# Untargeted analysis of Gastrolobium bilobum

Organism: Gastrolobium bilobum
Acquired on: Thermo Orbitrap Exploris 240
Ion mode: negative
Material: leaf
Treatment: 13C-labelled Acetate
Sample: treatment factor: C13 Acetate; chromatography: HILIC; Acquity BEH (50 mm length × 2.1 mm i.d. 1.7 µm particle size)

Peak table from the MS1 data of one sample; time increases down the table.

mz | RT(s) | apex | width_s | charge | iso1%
359.099 | 14 | 1.8e5 | 1 | - | -
280.150 | 14 | 1.7e5 | 1 | - | -
388.107 | 14 | 1.7e5 | 1 | - | -
326.137 | 14 | 1.6e5 | 1 | - | -
231.992 | 14 | 1.2e5 | 1 | - | -
403.161 | 14 | 9.2e4 | 1 | - | -
169.834 | 14 | 8.9e4 | 2 | - | -
85.029 | 14 | 8.4e4 | 1 | - | -
359.943 | 14 | 7.7e4 | 1 | - | -
237.002 | 14 | 7.4e4 | 1 | - | -
318.939 | 14 | 7.1e4 | 1 | - | -
158.975 | 14 | 5.2e4 | 1 | - | -
313.166 | 14 | 2.2e5 | 1 | - | -
159.103 | 14 | 1.1e5 | 1 | - | -
503.250 | 14 | 9.9e4 | 1 | - | -
536.986 | 14 | 8.5e4 | 1 | - | -
220.055 | 14 | 7.5e4 | 1 | - | -
153.869 | 14 | 7.2e4 | 3 | - | -
501.198 | 14 | 6.1e4 | 1 | - | -
146.035 | 14 | 5.4e4 | 3 | - | -
487.183 | 14 | 5.0e4 | 1 | - | -
385.260 | 14 | 4.9e4 | 1 | - | -
155.866 | 14 | 4.9e4 | 2 | - | -
254.176 | 15 | 2.5e5 | 1 | - | -
513.216 | 15 | 9.3e4 | 1 | - | -
353.216 | 15 | 7.1e4 | 1 | - | -
197.890 | 15 | 7.0e4 | 3 | - | -
235.098 | 15 | 5.2e4 | 1 | - | -
126.905 | 15 | 4.3e5 | 1 | - | -
255.822 | 15 | 2.1e5 | 3 | - | -
257.819 | 15 | 1.8e5 | 3 | - | -
503.214 | 15 | 1.3e5 | 1 | - | -
499.201 | 15 | 1.1e5 | 1 | - | -
66.010 | 15 | 7.5e4 | 3 | - | -
253.108 | 15 | 6.3e4 | 1 | - | -
171.066 | 15 | 5.2e5 | 1 | - | -
291.156 | 15 | 4.2e5 | 1 | - | -
224.804 | 15 | 2.7e5 | 1 | - | -
199.805 | 15 | 2.2e5 | 2 | - | -
241.106 | 15 | 1.9e5 | 1 | - | -
402.286 | 15 | 1.8e5 | 0 | - | -
264.137 | 15 | 1.6e5 | 1 | - | -
290.088 | 15 | 1.3e5 | 1 | - | -
316.739 | 15 | 1.2e5 | 1 | - | -
392.229 | 15 | 1.1e5 | 1 | - | -
68.002 | 15 | 1.1e5 | 2 | - | -
319.048 | 15 | 7.5e4 | 1 | - | -
485.186 | 15 | 6.5e4 | 1 | - | -
197.808 | 15 | 4.2e5 | 3 | - | -
195.811 | 15 | 3.4e5 | 3 | - | -
227.129 | 15 | 2.7e5 | 2 | - | -
127.113 | 15 | 2.3e5 | 1 | - | -
517.229 | 15 | 2.1e5 | 1 | - | -
330.041 | 15 | 1.8e5 | 1 | - | -
226.801 | 15 | 1.8e5 | 1 | - | -
273.043 | 15 | 1.6e5 | 1 | - | -
259.816 | 15 | 8.4e4 | 3 | - | -
457.205 | 15 | 4.3e5 | 1 | 1 | 15
273.171 | 15 | 3.2e5 | 1 | - | -
468.077 | 15 | 2.6e5 | 1 | - | -
443.138 | 15 | 1.9e5 | 1 | - | -
470.074 | 15 | 1.7e5 | 1 | - | -
365.195 | 15 | 1.7e5 | 1 | - | -
240.161 | 15 | 1.6e5 | 1 | - | -
272.999 | 15 | 1.6e5 | 1 | - | -
504.054 | 15 | 1.5e5 | 1 | - | -
226.145 | 15 | 1.4e5 | 1 | - | -
271.001 | 15 | 1.4e5 | 1 | - | -
353.160 | 15 | 9.7e4 | 1 | - | -
392.193 | 15 | 9.3e4 | 1 | - | -
357.228 | 15 | 8.6e4 | 1 | - | -
201.802 | 15 | 7.0e4 | 3 | - | -
163.986 | 15 | 6.7e4 | 4 | - | -
293.140 | 15 | 6.4e4 | 1 | - | -
231.938 | 15 | 6.2e4 | 1 | - | -
68.014 | 15 | 4.4e4 | 1 | - | -
283.110 | 15 | 3.0e5 | 1 | - | -
426.136 | 15 | 2.4e5 | 1 | - | -
239.129 | 15 | 1.6e5 | 1 | - | -
285.134 | 15 | 1.3e5 | 1 | - | -
428.190 | 15 | 1.1e5 | 1 | - | -
433.109 | 15 | 1.0e5 | 1 | - | -
289.166 | 15 | 9.9e4 | 1 | - | -
367.176 | 15 | 9.5e4 | 1 | - | -
460.127 | 15 | 7.1e4 | 1 | - | -
462.112 | 15 | 6.9e4 | 1 | - | -
207.066 | 15 | 6.3e4 | 1 | - | -
301.166 | 15 | 5.0e5 | 1 | - | -
361.223 | 15 | 4.4e5 | 1 | 1 | 23
93.008 | 15 | 4.4e5 | 9 | - | -
256.113 | 15 | 4.3e5 | 1 | - | -
189.077 | 15 | 2.0e5 | 1 | - | -
364.161 | 15 | 1.5e5 | 1 | - | -
68.996 | 15 | 1.3e5 | 2 | - | -
273.135 | 15 | 1.0e5 | 1 | - | -
299.114 | 15 | 6.4e4 | 1 | - | -
144.992 | 15 | 6.3e4 | 1 | - | -
381.192 | 15 | 5.9e4 | 1 | - | -
179.035 | 16 | 3.3e5 | 1 | - | -
271.082 | 16 | 2.9e5 | 1 | - | -
307.059 | 16 | 2.7e5 | 1 | - | -
275.150 | 16 | 2.4e5 | 1 | - | -
371.171 | 16 | 2.4e5 | 1 | - | -
223.074 | 16 | 2.2e5 | 1 | - | -
357.192 | 16 | 1.9e5 | 1 | - | -
270.020 | 16 | 1.9e5 | 1 | - | -
361.114 | 16 | 1.7e5 | 1 | - | -
351.087 | 16 | 1.6e5 | 1 | - | -
339.145 | 16 | 1.6e5 | 1 | - | -
271.059 | 16 | 1.1e5 | 1 | - | -
332.135 | 16 | 8.7e4 | 1 | - | -
259.155 | 16 | 6.9e4 | 1 | - | -
199.061 | 16 | 5.9e4 | 1 | - | -
183.066 | 16 | 5.8e4 | 1 | - | -
169.087 | 16 | 5.3e4 | 1 | - | -
287.023 | 16 | 5.1e5 | 1 | - | -
308.092 | 16 | 4.8e5 | 1 | - | -
325.129 | 16 | 4.7e5 | 1 | - | -
272.075 | 16 | 3.8e5 | 1 | - | -
257.140 | 16 | 3.5e5 | 1 | 1 | 15
277.184 | 16 | 3.0e5 | 1 | - | -
155.035 | 16 | 3.0e5 | 1 | - | -
243.124 | 16 | 2.9e5 | 1 | - | -
143.108 | 16 | 2.5e5 | 1 | - | -
276.994 | 16 | 2.4e5 | 1 | - | -
125.097 | 16 | 2.3e5 | 1 | - | -
304.013 | 16 | 2.2e5 | 1 | - | -
199.097 | 16 | 2.2e5 | 1 | - | -
291.200 | 16 | 1.9e5 | 1 | - | -
165.019 | 16 | 1.9e5 | 1 | - | -
241.145 | 16 | 1.6e5 | 1 | - | -
328.026 | 16 | 1.5e5 | 1 | - | -
225.077 | 16 | 1.4e5 | 1 | - | -
271.155 | 16 | 1.2e5 | 1 | - | -
213.077 | 16 | 9.8e4 | 1 | - | -
327.145 | 16 | 7.9e4 | 1 | - | -
306.119 | 16 | 6.7e4 | 1 | - | -
117.019 | 16 | 3.0e5 | 1 | - | -
261.134 | 16 | 2.7e5 | 1 | - | -
237.994 | 16 | 2.6e5 | 1 | - | -
213.113 | 16 | 2.6e5 | 1 | - | -
297.098 | 16 | 1.5e5 | 1 | - | -
324.130 | 16 | 1.4e5 | 1 | - | -
374.145 | 16 | 9.6e4 | 1 | - | -
233.936 | 16 | 7.9e4 | 2 | - | -
211.134 | 16 | 5.1e5 | 1 | - | -
282.047 | 16 | 4.7e5 | 1 | - | -
291.105 | 16 | 3.2e5 | 1 | - | -
229.108 | 16 | 1.5e5 | 1 | - | -
175.061 | 16 | 1.3e5 | 1 | - | -
227.056 | 16 | 1.2e5 | 2 | - | -
321.167 | 16 | 1.1e5 | 1 | - | -
99.009 | 16 | 1.0e5 | 1 | - | -
362.876 | 16 | 8.3e4 | 3 | - | -
72.993 | 16 | 8.2e4 | 1 | - | -
369.121 | 16 | 3.9e5 | 1 | - | -
338.157 | 16 | 3.7e5 | 1 | - | -
382.129 | 16 | 3.6e5 | 0 | - | -
449.226 | 16 | 3.6e5 | 0 | - | -
400.228 | 16 | 1.7e5 | 0 | - | -
323.116 | 16 | 1.1e5 | 1 | - | -
445.170 | 16 | 9.1e4 | 1 | - | -
157.872 | 16 | 1.0e5 | 2 | - | -
145.087 | 16 | 9.5e4 | 1 | - | -
88.004 | 16 | 6.7e4 | 2 | - | -
219.015 | 17 | 4.8e5 | 1 | 1 | 10
319.028 | 17 | 4.1e5 | 1 | - | -
279.011 | 17 | 3.5e5 | 1 | - | -
277.123 | 17 | 2.8e5 | 0 | - | -
278.068 | 17 | 2.7e5 | 1 | - | -
241.012 | 17 | 2.6e5 | 1 | - | -
339.021 | 17 | 2.2e5 | 1 | - | -
188.895 | 17 | 1.3e5 | 2 | - | -
199.007 | 17 | 1.1e5 | 1 | - | -
242.899 | 17 | 1.0e5 | 1 | - | -
226.801 | 17 | 5.2e4 | 1 | - | -
305.013 | 17 | 5.0e5 | 1 | - | -
212.885 | 17 | 4.1e5 | 1 | - | -
136.863 | 17 | 3.8e5 | 1 | - | -
239.904 | 17 | 3.1e5 | 1 | - | -
226.996 | 17 | 3.1e5 | 1 | - | -
245.895 | 17 | 2.9e5 | 1 | - | -
224.909 | 17 | 2.8e5 | 2 | - | -
168.887 | 17 | 2.3e5 | 1 | - | -
195.906 | 17 | 1.7e5 | 1 | - | -
159.887 | 17 | 1.2e5 | 1 | - | -
213.917 | 17 | 1.0e5 | 1 | - | -
366.857 | 17 | 9.8e4 | 2 | - | -
356.011 | 17 | 9.7e4 | 1 | - | -
161.885 | 17 | 8.0e4 | 1 | - | -
159.879 | 17 | 8.0e4 | 2 | - | -
165.023 | 17 | 6.8e4 | 6 | - | -
373.001 | 17 | 5.5e4 | 1 | - | -
98.907 | 17 | 4.4e4 | 1 | - | -
240.902 | 17 | 2.2e5 | 1 | - | -
155.874 | 17 | 1.6e5 | 1 | - | -
143.865 | 17 | 1.4e5 | 1 | - | -
386.841 | 17 | 1.1e5 | 2 | - | -
435.188 | 17 | 1.0e5 | 1 | - | -
256.086 | 17 | 9.8e4 | 1 | - | -
